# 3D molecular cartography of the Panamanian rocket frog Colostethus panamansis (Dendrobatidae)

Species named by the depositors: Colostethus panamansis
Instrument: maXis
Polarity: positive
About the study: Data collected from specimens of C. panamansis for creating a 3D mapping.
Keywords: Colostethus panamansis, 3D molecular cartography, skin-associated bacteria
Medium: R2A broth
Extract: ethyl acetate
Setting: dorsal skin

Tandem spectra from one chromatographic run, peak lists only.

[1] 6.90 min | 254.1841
+, <4%: 201.0436,150.1138,122.1181,134.1152,138.0875,236.9911,110.0873,137.1243,195.0833,168.1524
++, 4-15%: 125.0888,237.1713,193.1231,97.0908,194.1583,98.0734
+++, 15-50%: 167.1457,196.1443
++++, >50%: 195.1450

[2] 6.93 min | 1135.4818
+, <4%: 327.1660,136.0863,271.1247,741.3039,165.0941,156.1553,97.0496
++, 4-15%: 326.1707,289.1393,164.0903,487.2367,127.0602,247.1222
+++, 15-50%: 145.0709
++++, >50%: 325.1660,163.0857

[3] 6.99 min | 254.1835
+, <4%: 166.1606
++, 4-15%: 196.1484,194.1590,98.0746,125.0895,168.1496
+++, 15-50%: 167.1438
++++, >50%: 195.1450

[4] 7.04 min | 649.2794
+, <4%: 318.8884,164.0939,297.1675,424.0566,109.0402,200.9775,432.1967,147.0791,258.0521,273.9944,420.9843,265.0956,342.9839
++, 4-15%: 325.1673,136.0790,99.0544,368.1486,146.0759,98.0464,246.0241,299.1555,321.1351,379.8425,232.1564,474.1964,155.1112,127.0842,296.0634,277.0544,569.3577,115.0489,379.1136
+++, 15-50%: 163.0871,127.0592,97.0456
++++, >50%: 145.0731

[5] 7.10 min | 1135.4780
+, <4%: 253.1125,377.9580,349.1334,451.2314,747.0170
++, 4-15%: 348.1172,487.2467,289.1402,327.1710,136.0830
+++, 15-50%: 163.0862,145.0731,326.1690
++++, >50%: 325.1663

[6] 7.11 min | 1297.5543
++, 4-15%: 326.1745,145.0725,136.0832,146.0793,289.1426,488.2530,1003.1330,428.5142,164.0960,1001.4318,162.8125,115.0555,254.2057,272.1237,1202.0582,444.0986,469.2375,723.0205,747.0645,650.3485
+++, 15-50%: 163.0875,348.1275,487.2396
++++, >50%: 325.1649

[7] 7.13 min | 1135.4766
+, <4%: 254.2017,676.9915,347.1411,649.3224,146.0777,327.1689,333.2259,325.2453,138.9235,1034.8704,309.1462,488.2431,532.0604
++, 4-15%: 487.2453,289.1401,127.0596
+++, 15-50%: 145.0732,348.1267,326.1693
++++, >50%: 325.1663,163.0865

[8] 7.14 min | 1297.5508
+, <4%: 290.1383,327.1727,97.0429,136.0862,870.4814,146.0821,181.1269,488.2422,811.3810,289.1665,1024.3844,451.2170,984.7647,649.3118,469.8831,1175.5327,325.2077,205.0961,349.1159,385.1788
++, 4-15%: 326.1736,289.1337,145.0691,163.0867
+++, 15-50%: 487.2415,348.1320
++++, >50%: 325.1674

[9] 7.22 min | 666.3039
+, <4%: 578.2831
++, 4-15%: 163.0841,623.1304,540.0883,422.7568,478.0512,97.0421,624.1249,325.1683,200.0798,289.1313,527.2373,604.1800,620.7710,136.0837,203.1400,499.7264,185.0716,223.1383,326.1668,458.2302,205.0071
+++, 15-50%: 145.0737
++++, >50%: 622.1329

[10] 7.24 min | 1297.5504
+, <4%: 235.1635,492.1514,903.7549,841.6845,164.0777,849.1878,181.1013,1123.0063,279.1490,907.1174,632.3329,415.1974
++, 4-15%: 289.1371,326.1700,145.0751,649.3257,327.1758,136.0811,811.3979
+++, 15-50%: 487.2444,348.1244,163.0855
++++, >50%: 325.1656

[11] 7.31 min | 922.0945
+++, 15-50%: 329.1624,563.1270,234.0739,879.9908,445.1782,681.2924,484.0481,341.0300,394.0274,235.9494,768.7222,481.9863,791.1598,248.0670,599.0119,755.2562
++++, >50%: 348.1245,136.0819

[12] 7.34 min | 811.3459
++, 4-15%: 515.2350,136.0853,326.1724,348.1350,422.1136,110.0472,349.1437,370.1080,776.2709,502.0801,419.0602,499.0456,354.2449,109.0436,478.3088,370.1418,351.2766,591.1927,583.1624
+++, 15-50%: 127.0618
++++, >50%: 145.0745,163.0872,325.1630

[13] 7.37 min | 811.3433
+, <4%: 349.1387,600.0576,325.1233,452.2181,679.2304,235.9885,115.0587,503.0811,351.1629,582.0555,374.2112,544.9555,271.1230,446.1573,467.0631,561.9637
++, 4-15%: 289.1452,109.0448,348.1271,326.1657,146.0744,370.1095,622.1245,469.3148,442.2050,499.0488,169.0797,644.1233,325.2279
+++, 15-50%: 325.1666,127.0607
++++, >50%: 145.0721,163.0876

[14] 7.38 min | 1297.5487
+, <4%: 650.3030,651.3143,489.2392,409.2811,451.2289,291.0504,326.2530,487.3122,127.0534,349.1351,1005.8568
++, 4-15%: 326.1669,487.2473,289.1390,145.0712,488.2585,327.1729,649.3223
+++, 15-50%: 163.0868,348.1253
++++, >50%: 325.1663

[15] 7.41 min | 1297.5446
+, <4%: 146.0778,385.2112,325.0764,325.0175,614.2965,817.9862,367.1919,587.3183,649.2500
++, 4-15%: 326.1660,348.1360,649.3221,289.1339,488.2440,451.2130,327.1714
+++, 15-50%: 487.2469,163.0883,145.0731
++++, >50%: 325.1651

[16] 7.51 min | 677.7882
++, 4-15%: 271.1284,370.0075,479.1029,255.0375,487.2738,506.2170,127.0517,133.0449,195.0455,180.1181,515.2435,426.6959,549.0038,255.0778,567.5131,220.0565
+++, 15-50%: 596.2747,326.1713,335.1314,348.1317,289.1318,596.7690,525.2080,400.2174,185.0631,597.2513,617.2756,482.0513,461.2377,597.8890,395.6830,425.6930,506.0532
++++, >50%: 325.1663,145.0728,163.0908

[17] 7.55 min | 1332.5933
+, <4%: 307.1600,304.9817,326.1338,426.1053,586.4057,289.0939,992.3812,405.1546,813.3875,469.2471,864.7333,1005.9467,954.4254,650.3344
++, 4-15%: 488.2481,649.3319,163.0848,136.0832,327.1638,211.1806
+++, 15-50%: 487.2491,348.1302,326.1714
++++, >50%: 325.1671

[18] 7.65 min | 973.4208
+, <4%: 163.0621,471.3313,603.6822,647.9683,351.0887
++, 4-15%: 289.1447,164.0885,290.1437,326.1656,271.1247,121.9759,726.9458,349.1362,325.1071,439.2602,466.1776,487.2454,281.1352,763.1852,622.6469,389.9407,548.1124,596.2594,511.8205,530.8982,797.2830,291.1490
+++, 15-50%: 127.0558
++++, >50%: 325.1670,145.0719,163.0869

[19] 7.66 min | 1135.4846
+, <4%: 327.1658,165.1043,422.2594,128.0609,647.1171,307.1585,146.0874,271.1298,720.2673,127.0587,1085.6935,164.0972,146.0609,674.0408,245.1229,819.6778,335.9494,663.6641
++, 4-15%: 326.1699,289.1399,487.2558,247.1321,878.4100,680.8249,348.1210,276.1584
+++, 15-50%: 163.0860,145.0721
++++, >50%: 325.1663

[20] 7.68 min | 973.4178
++, 4-15%: 904.7731,680.8162,110.0507,671.3143,808.2687,586.6841,601.1927,289.1429,727.5750,201.0510,554.7454,128.0581,567.5353,811.3584,555.1281,146.0764,627.0222,165.0909,610.6465,398.1871,465.2470,508.0015,528.0858,349.1386
+++, 15-50%: 127.0586,326.1624
++++, >50%: 325.1694,145.0761,163.0870

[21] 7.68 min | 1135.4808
+, <4%: 475.9148,152.0824,360.1559,348.1224,290.1481,681.3083,172.0004,507.9886,662.9014,505.1001,422.1944,99.0621,488.2368,647.3865,730.0182
++, 4-15%: 326.1733,164.0900,181.0998,1017.8489,808.7874,327.1659,808.2561
+++, 15-50%: 163.0876,145.0718,487.2375,289.1375
++++, >50%: 325.1686

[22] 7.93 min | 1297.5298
+, <4%: 950.1544,1175.7450
++, 4-15%: 326.1773,327.1710,145.0727,649.3265,336.1106,451.2055,650.3458,173.0950,805.0734,488.2444,650.3876,811.4173,775.3499,905.0182,256.2154,289.1725,650.4453
+++, 15-50%: 487.2473,163.0840
++++, >50%: 325.1665

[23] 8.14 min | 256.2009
+, <4%: 185.9903,153.1395,181.1425,170.1671
++, 4-15%: 198.1726,239.1875,127.1043,124.1331,198.1401,152.1059,152.1316,240.1385,125.0976,168.1805,126.0993,176.0941,183.1513
+++, 15-50%: 169.1612,98.0759
++++, >50%: 197.1607

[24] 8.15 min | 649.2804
+, <4%: 186.1203,214.1248,316.2437
++, 4-15%: 97.0426,129.1214,647.4164,646.4192,146.0804,155.1104,217.1149,110.0908,171.1054,113.0901,145.1230,226.1637,189.1202,127.1105,286.1861,187.1355,115.0587,152.0777,460.2905,268.1741,282.1599,284.2067,164.0875,309.2079,244.1757,562.3995,147.1301,183.1299,326.1696
+++, 15-50%: 127.0604,163.0875,325.1666
++++, >50%: 145.0732

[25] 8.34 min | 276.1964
+, <4%: 163.9269,118.1092,232.1823,171.1221
++, 4-15%: 113.0508,214.1573,176.1154,204.1191,158.0893,147.1145,130.0905,103.0731,147.0885,121.1050,129.1234,219.1077,167.1133,146.0822,242.1689,191.1127,125.0920,187.1675,196.1138,183.1513,213.1294,96.0987,102.0702,163.1085
+++, 15-50%: 231.1861,186.1575,260.1894,203.1173,112.0927
++++, >50%: 259.1880,175.1148,120.0998

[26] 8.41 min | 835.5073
+, <4%: 287.1924
++, 4-15%: 592.4013,394.3060,569.3652,268.1736,325.2065,325.2387,550.3835,183.1795,212.1369,535.3760,550.3463,493.3167,380.2591,760.5235,522.3833,152.0806,343.2151,250.1961,226.1590,268.2088,817.5446,513.3403,593.4164,415.2665,301.2067
+++, 15-50%: 568.3644,155.1065,414.2662,512.3397,286.1840,422.3083,244.1674,127.1072,553.3909
++++, >50%: 511.3335

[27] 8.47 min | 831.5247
+++, 15-50%: 385.3061,554.4302,244.1693,745.5436,546.3901,201.1541,822.5703,129.1225,823.0702,622.1414,623.1484,173.1529,315.2199,624.1251,688.9768,823.5656,371.2622,152.0831,188.0982,205.1301,189.1054,582.4207,739.5258,658.4999,364.1274,372.2468,287.2183
++++, >50%: 286.2231,185.1573,268.2088,389.2788,545.3961,553.4232,829.5338,261.1957,367.2943

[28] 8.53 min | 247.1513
++, 4-15%: 181.1260,156.0968,182.0915,155.1438,228.1067,245.1590,132.0327,157.1035,104.0656,202.1541,101.0342,156.1473,110.0388,132.0970,152.0960,124.1284,190.9910,211.1753,118.0798,138.8452,99.1078,106.0814,165.0954,240.1290,153.1578,168.1026,236.1022,176.0994,141.1299,144.0950,164.1515,241.1880
+++, 15-50%: 130.0861,201.1432,132.1195
++++, >50%: 158.0848

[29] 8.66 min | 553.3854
++, 4-15%: 211.1746,195.1069,167.1117,343.2538,308.2117,230.1951,184.1393,120.0985,326.2284,213.1405,129.1235,113.0518,245.1555,110.0867,148.0619,267.1717,441.3112,169.1583,212.1810,325.0993,310.1980,196.1070,155.1063,184.1812,423.2865,183.1460,201.1560,224.1477
+++, 15-50%: 212.1371,183.1779,440.3214,97.0440,325.2404,309.1942
++++, >50%: 229.1908,227.1023

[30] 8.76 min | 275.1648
++, 4-15%: 113.1005,146.0842,178.1093,213.1386,109.0865,164.1032,186.1154,150.1159,130.0752,176.1416,204.1388,105.0887,228.1147,152.0847,157.1001,131.0704,117.9561,188.0842,166.0809,158.1092,187.0564,182.1212,189.1435,201.2162,131.0489,151.1009,114.1069,187.1191,221.0436,121.0985,245.1232,257.1412
+++, 15-50%: 120.0992,231.1465,133.1083
++++, >50%: 132.1011

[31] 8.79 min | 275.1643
++, 4-15%: 259.1454,187.1215,103.0692,178.1124,120.1278,118.0753,96.0942,241.1360,211.1597,152.1347,148.1069,159.0912,138.0772,144.1060,166.1127,184.1368,211.1786,174.1179,201.1751,132.0814,119.0912,225.1123,216.1423,168.1023,203.1529,179.0997,222.1209,170.0764,212.1313,228.1534,175.1203
+++, 15-50%: 186.1211,229.1654,231.1458
++++, >50%: 120.0996,132.1033

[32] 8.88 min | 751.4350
++, 4-15%: 490.3156,264.1817,171.1058,120.0995,327.2291,622.1298,201.1522,491.3120,293.1569,299.1521,523.3030,342.2342,129.1258,399.2592,749.4855,262.1666,530.3786,589.4034,230.1968,235.1455,129.0909,263.1472
+++, 15-50%: 326.2243,261.1638,136.0949,233.1662,166.1124,169.1576,197.1601,392.2443,229.1927,209.1214,360.2466,461.3024
++++, >50%: 489.3100,263.1802

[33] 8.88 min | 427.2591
++, 4-15%: 166.1143,196.1281,425.2723,250.1324,185.1245,306.1973,212.1369,120.1018,244.1673,134.1154,230.1445,310.1996,129.1244,140.0984,224.1272,315.2081,200.0699,218.0993,181.1292
+++, 15-50%: 305.1971,232.1502,112.0933,208.1308,136.0848,390.2339,195.1075,197.1566,214.1410,167.1132,183.1377,264.1789,292.1636,162.1136,263.1833
++++, >50%: 215.1725,389.2332

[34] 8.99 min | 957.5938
+, <4%: 532.3411,183.1770,437.3244,617.4423,525.3886,503.3396,749.5428,209.1249,296.2044
++, 4-15%: 226.1537,616.4425,531.3383,436.3226,406.2721,645.4441,217.1528,524.3859,435.2747,348.1258,323.2201,408.3204
+++, 15-50%: 434.2713,644.4418,315.2221
++++, >50%: 314.2204

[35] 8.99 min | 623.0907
++, 4-15%: 414.0420,416.0364,332.0080,352.0151,348.1270,541.0966,479.0652,289.9901,374.0246,287.9917,354.0091,458.0578,396.0284,559.1079
+++, 15-50%: 558.1039,478.0643,394.0319,476.0686,456.0613
++++, >50%: 540.0905

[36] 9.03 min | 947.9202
++, 4-15%: 903.9424,943.4757,917.9769,907.9705,136.0881,945.5329,927.5295,918.9752,342.1660,147.0962,943.9758,862.9618,918.5167,738.4573,484.8848,349.1273,539.3303,929.4981,456.3205,894.9492,945.4930,573.4131,229.1894,274.1297,490.2584,538.8657
+++, 15-50%: 916.9702,926.4902,938.9711,939.4759,925.9830,944.5016,939.9702,917.4802,926.9799
++++, >50%: 348.1256

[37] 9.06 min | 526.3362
++, 4-15%: 195.1065,282.1904,264.1780,201.1529,266.1507,409.2743,217.1875,140.0932,127.1052,227.1364,311.1942,129.1214,147.0994,203.0968,293.1728,245.1617,382.2675,199.1542,188.0990,301.1968,314.1575,267.1488,155.1004,209.1243,432.3114,136.0916,323.2114,214.0784,226.1526
+++, 15-50%: 310.1865,314.2544,292.1714,381.2704,170.1628
++++, >50%: 169.1590,197.1591

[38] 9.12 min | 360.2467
+, <4%: 302.1450,192.1353
++, 4-15%: 249.1300,202.1601,181.1263,201.1223,273.1659,131.0568,212.1417,142.1061,313.1731,183.1398,203.1266,255.1306,271.1498,301.1656,152.0850,298.1172,244.1753,136.0606,128.1205,157.0832,133.0817,211.1753,310.1149,158.1184,300.1102,304.1360,146.0798,203.1496,182.1295,174.0789,233.1621
+++, 15-50%: 155.1414,184.1187
++++, >50%: 201.1555

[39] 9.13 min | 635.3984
+, <4%: 231.1494,622.8447,600.4250,129.0845,345.2391,203.1750,297.2133,373.2269,491.3245,263.1801,617.4377,392.2067,279.1595
++, 4-15%: 419.2930,136.0826,126.0775,247.1422,218.1590,427.3208,195.1403,261.1763,294.2291,209.1266,362.2247,211.1755,391.2927,211.1489,370.1730,227.1384,219.1685,231.0948
+++, 15-50%: 217.1497,315.2247,348.1258,296.2046
++++, >50%: 314.2202

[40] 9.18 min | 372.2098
++, 4-15%: 242.1147,127.1062,144.0651,211.1720,310.1463,168.1077,141.1246,183.1759,363.7193,212.1265,108.0644,167.0811,230.1325,281.1358,130.0634,227.0520,270.2041,225.1600,169.1207,195.1638,340.1715,369.3205,125.0839,136.0835,260.1185,228.1111
+++, 15-50%: 243.1706,132.1223,102.0713,213.1218,129.0834,241.1198,148.0835
++++, >50%: 197.1589,167.1068,195.1061
